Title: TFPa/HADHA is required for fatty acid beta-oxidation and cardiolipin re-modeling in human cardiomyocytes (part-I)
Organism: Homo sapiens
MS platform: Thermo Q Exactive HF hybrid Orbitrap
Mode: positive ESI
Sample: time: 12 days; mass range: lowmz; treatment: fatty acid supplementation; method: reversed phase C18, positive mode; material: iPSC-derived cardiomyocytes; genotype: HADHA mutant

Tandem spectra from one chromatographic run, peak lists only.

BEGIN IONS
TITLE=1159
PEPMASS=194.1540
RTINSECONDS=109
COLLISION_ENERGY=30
98.0599 1
104.0704 1
135.0439 7
194.1538 100
END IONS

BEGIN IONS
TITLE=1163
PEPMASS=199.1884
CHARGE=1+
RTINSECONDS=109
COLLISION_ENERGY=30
74.0964 2
80.9479 2
100.0756 1
199.1886 100
END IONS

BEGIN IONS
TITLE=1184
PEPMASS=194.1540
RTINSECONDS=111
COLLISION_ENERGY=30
98.0602 2
104.0705 1
135.0439 7
194.1538 100
END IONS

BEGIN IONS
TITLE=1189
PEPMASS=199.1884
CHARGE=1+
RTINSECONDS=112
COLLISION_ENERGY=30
74.0963 2
80.9477 1
100.0758 1
199.1887 100
END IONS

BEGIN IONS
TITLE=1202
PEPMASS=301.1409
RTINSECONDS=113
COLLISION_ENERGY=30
80.9476 1
301.1416 100
END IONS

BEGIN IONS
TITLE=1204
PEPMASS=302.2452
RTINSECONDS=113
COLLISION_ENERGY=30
80.9480 3
302.2448 100
END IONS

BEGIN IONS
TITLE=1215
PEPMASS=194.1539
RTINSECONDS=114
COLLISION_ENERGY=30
98.0599 1
104.0706 1
135.0439 7
194.1538 100
END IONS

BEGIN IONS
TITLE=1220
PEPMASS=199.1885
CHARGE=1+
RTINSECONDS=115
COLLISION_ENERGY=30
74.0965 3
80.9478 2
100.0754 1
199.1886 100
END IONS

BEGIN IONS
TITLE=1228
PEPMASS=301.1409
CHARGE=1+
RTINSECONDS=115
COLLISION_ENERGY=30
216.7808 2
301.1417 100
END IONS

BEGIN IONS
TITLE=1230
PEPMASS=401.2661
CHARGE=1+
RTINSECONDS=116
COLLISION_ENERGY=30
80.9477 1
218.9928 1
325.7013 1
401.2660 100
END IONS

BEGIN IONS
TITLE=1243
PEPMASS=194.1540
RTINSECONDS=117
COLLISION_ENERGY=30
98.0601 1
135.0440 7
194.1538 100
END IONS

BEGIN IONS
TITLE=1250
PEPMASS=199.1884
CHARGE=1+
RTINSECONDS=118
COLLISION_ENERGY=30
74.0965 2
80.9479 2
100.0756 1
199.1886 100
END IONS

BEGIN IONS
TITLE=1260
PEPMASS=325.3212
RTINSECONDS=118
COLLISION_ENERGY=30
80.9480 34
149.0235 100
150.0274 47
218.9799 48
END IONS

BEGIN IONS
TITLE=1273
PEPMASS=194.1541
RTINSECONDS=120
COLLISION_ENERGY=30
98.0599 1
135.0440 7
194.1539 100
END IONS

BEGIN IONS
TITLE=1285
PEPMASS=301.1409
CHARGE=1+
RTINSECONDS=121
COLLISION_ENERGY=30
218.9870 1
301.1415 100
END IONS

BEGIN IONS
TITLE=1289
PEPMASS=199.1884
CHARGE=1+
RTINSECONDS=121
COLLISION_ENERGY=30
74.0964 2
80.9479 2
82.9450 1
100.0755 1
199.1886 100
END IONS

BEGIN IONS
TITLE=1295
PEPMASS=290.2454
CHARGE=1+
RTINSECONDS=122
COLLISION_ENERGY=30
73.8971 3
151.1484 4
218.9817 7
270.1033 3
290.2433 100
END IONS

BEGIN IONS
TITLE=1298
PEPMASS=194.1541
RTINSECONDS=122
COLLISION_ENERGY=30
98.0599 1
135.0440 6
194.1537 100
END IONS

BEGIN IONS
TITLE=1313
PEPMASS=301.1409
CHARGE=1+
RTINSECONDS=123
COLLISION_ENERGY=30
301.1416 100
END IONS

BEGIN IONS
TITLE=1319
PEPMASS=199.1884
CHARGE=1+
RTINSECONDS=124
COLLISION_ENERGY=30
74.0963 2
80.9477 2
199.1886 100
END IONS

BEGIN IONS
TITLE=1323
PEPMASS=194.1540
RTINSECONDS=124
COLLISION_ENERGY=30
98.0599 1
104.0704 1
135.0440 7
138.0909 1
194.1538 100
END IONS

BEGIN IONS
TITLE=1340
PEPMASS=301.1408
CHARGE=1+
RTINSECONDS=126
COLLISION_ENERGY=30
218.9789 1
301.1414 100
END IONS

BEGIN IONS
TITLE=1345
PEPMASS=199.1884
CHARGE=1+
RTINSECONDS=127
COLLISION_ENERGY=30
74.0963 3
80.9480 2
100.0755 1
199.1886 100
END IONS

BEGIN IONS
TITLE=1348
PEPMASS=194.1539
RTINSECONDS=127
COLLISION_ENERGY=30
98.0599 2
104.0707 1
135.0440 6
194.1538 100
END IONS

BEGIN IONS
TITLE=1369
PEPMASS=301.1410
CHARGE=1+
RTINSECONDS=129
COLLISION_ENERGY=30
216.0977 2
301.1413 100
END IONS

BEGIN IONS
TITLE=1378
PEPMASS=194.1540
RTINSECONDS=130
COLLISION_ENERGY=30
98.0600 2
104.0706 1
135.0439 7
194.1538 100
END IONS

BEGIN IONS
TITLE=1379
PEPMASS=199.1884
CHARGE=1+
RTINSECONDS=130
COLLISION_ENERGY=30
74.0965 2
80.9478 1
82.9450 1
100.0758 1
199.1886 100
END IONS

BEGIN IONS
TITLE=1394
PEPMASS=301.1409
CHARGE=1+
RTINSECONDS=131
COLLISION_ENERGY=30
214.2025 3
301.1415 100
END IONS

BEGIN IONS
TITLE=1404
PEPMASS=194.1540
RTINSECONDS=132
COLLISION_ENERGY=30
98.0600 2
135.0441 6
194.1538 100
END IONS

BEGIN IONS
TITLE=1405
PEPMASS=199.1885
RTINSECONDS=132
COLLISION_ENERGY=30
74.0966 2
80.9477 1
82.9448 1
100.0757 1
199.1887 100
END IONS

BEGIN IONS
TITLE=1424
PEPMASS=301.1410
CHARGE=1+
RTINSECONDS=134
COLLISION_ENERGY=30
213.4856 2
301.1414 100
END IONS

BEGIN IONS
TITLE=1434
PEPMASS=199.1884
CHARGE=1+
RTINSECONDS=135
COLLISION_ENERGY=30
74.0964 3
80.9477 2
82.9449 1
100.0756 1
199.1886 100
END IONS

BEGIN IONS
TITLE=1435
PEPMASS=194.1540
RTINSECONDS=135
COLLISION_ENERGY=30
84.0445 1
98.0599 1
135.0441 7
194.1538 100
END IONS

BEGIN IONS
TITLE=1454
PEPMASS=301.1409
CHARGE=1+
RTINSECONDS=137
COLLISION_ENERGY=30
301.1414 100
END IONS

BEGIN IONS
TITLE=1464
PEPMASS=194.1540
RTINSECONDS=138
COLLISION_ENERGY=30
98.0601 1
135.0439 7
194.1538 100
END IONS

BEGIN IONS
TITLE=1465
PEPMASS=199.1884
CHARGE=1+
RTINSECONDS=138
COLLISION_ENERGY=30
74.0965 2
80.9480 2
82.9448 1
100.0758 1
199.1887 100
END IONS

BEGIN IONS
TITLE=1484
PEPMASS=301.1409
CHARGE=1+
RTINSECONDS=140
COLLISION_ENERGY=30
223.1118 1
301.1414 100
END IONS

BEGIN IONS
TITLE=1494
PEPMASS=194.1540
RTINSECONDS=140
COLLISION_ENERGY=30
98.0599 1
135.0439 6
194.1538 100
END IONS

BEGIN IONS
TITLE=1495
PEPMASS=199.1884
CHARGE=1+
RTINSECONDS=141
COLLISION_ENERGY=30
74.0963 3
80.9478 2
82.9448 1
100.0755 1
199.1886 100
END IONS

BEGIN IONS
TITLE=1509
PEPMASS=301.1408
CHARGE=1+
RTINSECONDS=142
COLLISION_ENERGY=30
214.2017 3
301.1414 100
END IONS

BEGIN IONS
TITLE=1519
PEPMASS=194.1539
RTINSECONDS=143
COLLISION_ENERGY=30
98.0599 1
135.0440 6
194.1538 100
END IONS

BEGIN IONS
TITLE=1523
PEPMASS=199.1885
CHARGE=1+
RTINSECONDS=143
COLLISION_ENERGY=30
74.0964 2
80.9479 2
82.9447 1
100.0759 1
199.1886 100
END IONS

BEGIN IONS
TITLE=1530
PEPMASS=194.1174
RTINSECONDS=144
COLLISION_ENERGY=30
98.0599 7
104.0704 6
135.0441 32
194.1196 100
END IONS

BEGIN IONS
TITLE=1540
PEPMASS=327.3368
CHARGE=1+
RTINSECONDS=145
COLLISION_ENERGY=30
80.9478 100
257.9472 25
274.7958 21
END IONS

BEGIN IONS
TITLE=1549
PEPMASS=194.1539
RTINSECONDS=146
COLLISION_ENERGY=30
98.0600 1
104.0704 1
135.0441 7
194.1538 100
END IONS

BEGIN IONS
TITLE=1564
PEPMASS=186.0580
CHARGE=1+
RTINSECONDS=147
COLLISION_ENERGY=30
93.0574 1
106.0651 6
168.0472 2
186.0580 100
END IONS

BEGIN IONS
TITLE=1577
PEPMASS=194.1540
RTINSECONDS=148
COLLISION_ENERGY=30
98.0601 1
104.0703 1
135.0441 6
194.1538 100
END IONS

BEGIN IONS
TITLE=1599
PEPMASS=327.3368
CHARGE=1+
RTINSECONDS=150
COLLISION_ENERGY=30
80.9476 46
194.1481 20
215.7673 100
END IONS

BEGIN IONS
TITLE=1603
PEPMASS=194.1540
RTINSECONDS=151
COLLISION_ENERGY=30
98.0600 1
135.0440 7
194.1539 100
END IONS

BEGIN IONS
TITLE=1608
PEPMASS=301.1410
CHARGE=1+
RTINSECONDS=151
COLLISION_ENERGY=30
217.9004 1
301.1413 100
END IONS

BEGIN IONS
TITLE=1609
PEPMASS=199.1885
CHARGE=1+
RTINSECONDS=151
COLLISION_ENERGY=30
74.0965 2
80.9478 2
82.9448 1
199.1886 100
END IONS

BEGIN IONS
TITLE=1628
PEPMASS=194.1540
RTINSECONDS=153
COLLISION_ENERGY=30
98.0600 1
104.0704 1
135.0440 7
194.1538 100
END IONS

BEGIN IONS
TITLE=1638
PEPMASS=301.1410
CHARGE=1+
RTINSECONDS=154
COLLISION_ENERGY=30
217.9054 1
301.1413 100
END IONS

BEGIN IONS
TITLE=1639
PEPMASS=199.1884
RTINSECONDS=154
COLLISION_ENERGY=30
74.0964 2
80.9478 2
82.9448 1
100.0758 1
199.1886 100
END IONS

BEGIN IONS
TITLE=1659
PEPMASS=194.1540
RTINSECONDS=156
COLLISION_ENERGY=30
98.0600 1
135.0441 6
194.1538 100
END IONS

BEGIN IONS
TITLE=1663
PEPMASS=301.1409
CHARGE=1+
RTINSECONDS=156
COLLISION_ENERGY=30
217.8022 1
301.1414 100
END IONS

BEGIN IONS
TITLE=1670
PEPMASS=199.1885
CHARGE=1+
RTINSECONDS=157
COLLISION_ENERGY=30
74.0964 2
80.9478 3
82.9449 1
100.0756 1
199.1886 100
END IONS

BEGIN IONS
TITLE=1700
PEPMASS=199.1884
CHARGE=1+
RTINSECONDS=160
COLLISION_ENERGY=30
74.0964 2
80.9479 2
82.9448 1
100.0752 1
199.1886 100
END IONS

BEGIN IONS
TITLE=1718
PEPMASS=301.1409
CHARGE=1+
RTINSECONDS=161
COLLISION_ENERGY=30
218.1112 1
301.1413 100
END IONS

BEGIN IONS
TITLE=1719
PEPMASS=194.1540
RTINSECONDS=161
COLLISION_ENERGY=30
98.0599 1
135.0439 6
194.1537 100
END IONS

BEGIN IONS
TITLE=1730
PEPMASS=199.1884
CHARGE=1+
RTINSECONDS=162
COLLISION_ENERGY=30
74.0964 3
80.9478 2
82.9448 1
100.0758 1
199.1885 100
END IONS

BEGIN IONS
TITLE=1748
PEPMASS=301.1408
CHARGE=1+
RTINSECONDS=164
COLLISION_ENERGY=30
301.1413 100
END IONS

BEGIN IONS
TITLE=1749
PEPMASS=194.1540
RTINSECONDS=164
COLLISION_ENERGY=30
98.0601 2
135.0441 5
194.1538 100
END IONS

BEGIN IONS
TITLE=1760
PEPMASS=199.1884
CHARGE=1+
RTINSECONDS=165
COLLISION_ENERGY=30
74.0965 3
80.9479 3
82.9448 2
100.0756 1
199.1887 100
END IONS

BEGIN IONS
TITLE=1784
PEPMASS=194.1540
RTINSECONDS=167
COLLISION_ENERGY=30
98.0598 1
135.0439 6
194.1537 100
END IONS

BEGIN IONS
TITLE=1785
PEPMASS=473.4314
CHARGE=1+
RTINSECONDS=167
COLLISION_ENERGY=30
71.0857 2
88.0756 4
88.1121 100
218.9869 1
END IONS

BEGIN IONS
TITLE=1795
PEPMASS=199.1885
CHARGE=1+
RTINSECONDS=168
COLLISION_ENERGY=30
74.0964 3
80.9478 3
82.9447 1
100.0756 1
199.1886 100
END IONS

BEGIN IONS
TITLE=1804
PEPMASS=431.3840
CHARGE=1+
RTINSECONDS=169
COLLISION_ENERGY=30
81.0700 80
95.0855 86
107.0856 63
121.1012 58
154.9319 58
220.1835 100
228.1963 89
355.6663 53
360.8700 58
END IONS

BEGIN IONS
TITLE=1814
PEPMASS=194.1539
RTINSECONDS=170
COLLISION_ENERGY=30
98.0599 1
135.0440 5
194.1538 100
END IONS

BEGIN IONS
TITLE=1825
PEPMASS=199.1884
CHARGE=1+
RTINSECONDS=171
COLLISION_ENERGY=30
74.0963 2
80.9479 2
82.9449 1
100.0755 1
199.1886 100
END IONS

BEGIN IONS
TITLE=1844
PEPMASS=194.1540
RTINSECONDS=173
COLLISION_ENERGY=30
98.0599 1
135.0440 6
194.1538 100
END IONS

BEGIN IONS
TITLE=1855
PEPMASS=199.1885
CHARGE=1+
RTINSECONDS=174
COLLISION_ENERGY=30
74.0963 3
80.9478 3
82.9448 1
100.0755 1
199.1885 100
END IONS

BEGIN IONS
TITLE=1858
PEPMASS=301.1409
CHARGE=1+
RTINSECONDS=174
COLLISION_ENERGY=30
215.5162 1
301.1412 100
END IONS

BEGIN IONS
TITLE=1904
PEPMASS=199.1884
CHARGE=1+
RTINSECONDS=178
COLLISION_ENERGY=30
74.0964 2
100.0754 1
199.1886 100
END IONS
